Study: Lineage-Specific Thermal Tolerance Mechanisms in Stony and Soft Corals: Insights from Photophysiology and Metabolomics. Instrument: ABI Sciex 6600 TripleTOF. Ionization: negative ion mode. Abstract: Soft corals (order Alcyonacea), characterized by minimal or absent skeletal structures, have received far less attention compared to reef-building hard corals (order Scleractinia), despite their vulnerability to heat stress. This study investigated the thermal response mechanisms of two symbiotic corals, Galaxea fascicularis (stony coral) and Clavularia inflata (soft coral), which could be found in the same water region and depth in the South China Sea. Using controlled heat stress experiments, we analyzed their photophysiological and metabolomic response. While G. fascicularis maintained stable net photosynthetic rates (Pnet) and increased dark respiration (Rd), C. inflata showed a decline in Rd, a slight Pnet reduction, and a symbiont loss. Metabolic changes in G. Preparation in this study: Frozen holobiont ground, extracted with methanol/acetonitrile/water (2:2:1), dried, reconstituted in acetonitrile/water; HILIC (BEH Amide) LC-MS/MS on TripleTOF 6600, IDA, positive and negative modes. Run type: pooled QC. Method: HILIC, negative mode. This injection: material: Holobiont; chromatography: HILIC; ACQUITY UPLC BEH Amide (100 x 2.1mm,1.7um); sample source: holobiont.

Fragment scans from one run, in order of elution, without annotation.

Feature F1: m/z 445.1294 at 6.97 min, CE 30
[
61.989 = 999
]

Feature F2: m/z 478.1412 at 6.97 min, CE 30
[
45.994 = 34
61.988 = 999
]

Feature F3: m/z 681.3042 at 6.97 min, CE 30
[
265.151 = 999
]

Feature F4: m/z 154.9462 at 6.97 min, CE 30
[
59.015 = 999
76.973 = 54
]

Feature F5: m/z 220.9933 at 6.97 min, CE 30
[
59.013 = 999
132.982 = 286
]

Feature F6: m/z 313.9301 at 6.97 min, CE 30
[
61.989 = 999
]

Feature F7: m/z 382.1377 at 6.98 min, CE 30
[
59.015 = 235
100.042 = 611
119.042 = 999
]

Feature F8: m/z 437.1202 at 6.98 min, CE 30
[
78.967 = 319
437.126 = 999
]

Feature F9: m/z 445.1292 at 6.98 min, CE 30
[
61.989 = 999
145.101 = 255
]

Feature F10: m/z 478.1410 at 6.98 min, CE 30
[
61.989 = 999
]

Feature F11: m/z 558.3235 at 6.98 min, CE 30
[
299.095 = 169
514.295 = 999
514.316 = 389
558.320 = 231
]

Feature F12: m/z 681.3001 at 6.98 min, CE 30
[
265.143 = 999
]

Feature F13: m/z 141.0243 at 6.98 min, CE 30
[
59.014 = 999
100.971 = 34
]

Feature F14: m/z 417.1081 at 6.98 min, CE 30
[
57.047 = 327
59.015 = 999
89.026 = 409
113.022 = 154
241.066 = 337
398.823 = 866
]

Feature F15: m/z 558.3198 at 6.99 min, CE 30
[
272.174 = 75
514.298 = 999
528.284 = 65
]

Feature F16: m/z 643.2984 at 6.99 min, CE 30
[
141.014 = 133
497.218 = 999
626.255 = 841
]

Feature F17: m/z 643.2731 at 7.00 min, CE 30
[
599.318 = 33
643.280 = 999
]

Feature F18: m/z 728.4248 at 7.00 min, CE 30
[
141.015 = 33
684.403 = 201
684.731 = 73
728.418 = 999
]

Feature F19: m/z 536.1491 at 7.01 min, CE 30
[
61.989 = 999
238.900 = 121
]

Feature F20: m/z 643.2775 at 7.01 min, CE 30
[
141.017 = 47
497.198 = 60
626.264 = 90
626.294 = 33
643.285 = 999
]

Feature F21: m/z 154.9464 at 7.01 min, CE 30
[
59.014 = 999
76.970 = 93
136.934 = 133
]

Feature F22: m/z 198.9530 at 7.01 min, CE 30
[
100.974 = 398
116.926 = 999
116.951 = 714
]

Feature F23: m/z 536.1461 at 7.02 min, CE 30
[
61.989 = 999
]

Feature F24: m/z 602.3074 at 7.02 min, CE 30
[
265.138 = 166
602.304 = 999
]

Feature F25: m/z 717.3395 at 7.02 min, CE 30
[
717.347 = 999
717.410 = 370
717.553 = 74
]

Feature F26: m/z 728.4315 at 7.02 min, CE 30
[
728.431 = 999
]

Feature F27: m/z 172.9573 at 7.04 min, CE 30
[
76.970 = 102
136.937 = 999
154.950 = 93
]

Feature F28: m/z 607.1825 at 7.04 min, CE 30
[
59.015 = 100
61.990 = 999
265.145 = 249
281.082 = 222
341.112 = 263
383.114 = 189
443.139 = 186
607.174 = 767
]

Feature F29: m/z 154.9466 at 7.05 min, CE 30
[
59.014 = 999
76.970 = 58
136.937 = 68
]

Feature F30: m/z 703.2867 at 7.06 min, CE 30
[
200.066 = 212
414.174 = 183
659.287 = 385
685.259 = 114
685.287 = 999
685.338 = 235
]

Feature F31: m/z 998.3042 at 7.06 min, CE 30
[
998.317 = 999
998.433 = 11
998.513 = 15
998.626 = 16
]

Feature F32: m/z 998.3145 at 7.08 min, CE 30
[
995.106 = 16
998.327 = 999
]

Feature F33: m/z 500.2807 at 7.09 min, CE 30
[
61.986 = 48
229.134 = 92
500.284 = 999
]

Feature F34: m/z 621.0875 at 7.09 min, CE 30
[
124.003 = 31
380.019 = 999
604.059 = 749
621.090 = 69
]

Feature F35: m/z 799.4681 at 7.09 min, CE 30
[
799.397 = 102
799.460 = 999
799.480 = 863
799.541 = 68
]

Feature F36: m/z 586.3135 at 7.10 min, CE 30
[
128.031 = 89
256.128 = 137
568.303 = 94
586.321 = 999
]

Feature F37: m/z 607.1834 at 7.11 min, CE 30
[
61.989 = 999
265.148 = 979
341.112 = 986
341.130 = 185
589.254 = 486
]

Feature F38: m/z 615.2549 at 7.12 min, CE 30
[
141.014 = 13
224.066 = 13
240.136 = 11
244.099 = 11
258.126 = 17
370.140 = 15
448.166 = 15
469.184 = 42
484.172 = 34
555.214 = 17
571.272 = 17
597.224 = 22
598.228 = 28
615.255 = 999
]

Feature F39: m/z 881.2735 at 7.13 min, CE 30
[
881.276 = 999
881.441 = 112
881.471 = 64
881.547 = 48
]

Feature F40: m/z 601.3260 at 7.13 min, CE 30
[
541.195 = 999
583.277 = 622
]

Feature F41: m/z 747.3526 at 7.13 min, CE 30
[
699.315 = 317
747.350 = 999
]

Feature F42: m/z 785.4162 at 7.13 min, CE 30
[
785.380 = 54
785.422 = 999
785.483 = 81
]

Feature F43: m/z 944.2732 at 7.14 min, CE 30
[
944.266 = 999
944.302 = 719
]

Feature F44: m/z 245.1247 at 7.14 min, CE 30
[
131.093 = 264
148.966 = 281
148.977 = 375
166.983 = 496
208.932 = 999
]

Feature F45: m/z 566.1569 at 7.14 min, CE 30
[
61.988 = 999
324.018 = 42
566.162 = 104
]

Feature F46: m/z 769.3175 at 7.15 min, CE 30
[
265.145 = 999
]

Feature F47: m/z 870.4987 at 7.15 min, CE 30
[
826.480 = 96
870.508 = 999
]

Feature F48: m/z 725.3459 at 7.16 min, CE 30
[
145.065 = 11
561.281 = 44
707.318 = 75
707.346 = 158
725.346 = 999
]

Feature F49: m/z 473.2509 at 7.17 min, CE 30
[
59.014 = 31
61.990 = 59
131.092 = 38
144.082 = 35
173.103 = 66
215.151 = 47
244.142 = 37
346.911 = 33
347.863 = 33
368.224 = 45
387.196 = 141
411.269 = 71
412.197 = 65
428.826 = 50
428.854 = 48
429.183 = 48
429.221 = 999
443.233 = 62
443.257 = 65
]

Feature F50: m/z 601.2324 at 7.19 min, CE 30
[
113.031 = 7
141.016 = 18
227.075 = 28
244.109 = 19
265.148 = 61
356.115 = 26
356.126 = 29
358.144 = 35
358.160 = 21
441.123 = 20
470.178 = 67
513.204 = 35
583.214 = 90
583.254 = 56
583.297 = 23
584.211 = 56
584.230 = 26
601.228 = 999
]

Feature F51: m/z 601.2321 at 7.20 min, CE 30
[
59.016 = 15
141.021 = 12
358.157 = 29
373.145 = 29
455.162 = 75
455.189 = 21
487.199 = 22
513.200 = 80
557.289 = 86
567.169 = 60
579.264 = 12
583.235 = 18
584.190 = 73
584.243 = 36
601.235 = 999
]

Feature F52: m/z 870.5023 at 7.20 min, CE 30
[
778.267 = 12
826.483 = 39
870.509 = 999
]

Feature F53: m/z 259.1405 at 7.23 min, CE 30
[
43.000 = 243
59.014 = 311
98.028 = 200
98.994 = 134
113.036 = 108
131.083 = 965
132.948 = 467
144.122 = 486
145.098 = 406
159.024 = 255
172.954 = 355
196.901 = 95
198.959 = 999
199.170 = 381
214.916 = 198
223.001 = 403
240.912 = 733
240.927 = 314
]

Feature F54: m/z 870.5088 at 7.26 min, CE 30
[
141.017 = 9
145.061 = 6
799.877 = 29
826.458 = 37
870.518 = 999
]

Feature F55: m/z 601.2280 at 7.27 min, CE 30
[
141.016 = 176
241.095 = 165
244.105 = 282
265.147 = 510
338.108 = 390
355.134 = 110
356.115 = 220
372.159 = 286
440.108 = 184
441.103 = 134
452.161 = 181
468.196 = 184
486.205 = 158
486.302 = 140
520.799 = 145
541.076 = 99
557.297 = 207
557.315 = 388
583.223 = 999
583.289 = 352
584.204 = 340
584.214 = 359
]

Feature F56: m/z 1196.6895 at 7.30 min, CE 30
[
1073.512 = 11
1094.158 = 11
1103.648 = 11
1196.690 = 999
]

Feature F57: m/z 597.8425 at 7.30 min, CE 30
[
424.238 = 393
424.251 = 787
553.785 = 300
582.814 = 922
582.852 = 999
]

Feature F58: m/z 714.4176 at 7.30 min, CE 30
[
141.015 = 10
242.162 = 52
714.416 = 999
]

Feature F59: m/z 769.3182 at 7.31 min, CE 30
[
59.016 = 50
265.149 = 999
653.026 = 110
751.377 = 177
769.312 = 358
]

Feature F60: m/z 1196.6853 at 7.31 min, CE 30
[
1196.697 = 999
1196.775 = 33
]

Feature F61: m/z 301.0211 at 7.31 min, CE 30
[
59.014 = 170
126.906 = 312
174.962 = 293
198.913 = 234
222.945 = 124
224.252 = 331
225.883 = 416
226.279 = 999
282.960 = 93
]

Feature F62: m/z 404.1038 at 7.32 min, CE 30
[
61.989 = 999
]

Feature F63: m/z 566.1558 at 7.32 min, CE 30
[
61.989 = 999
]
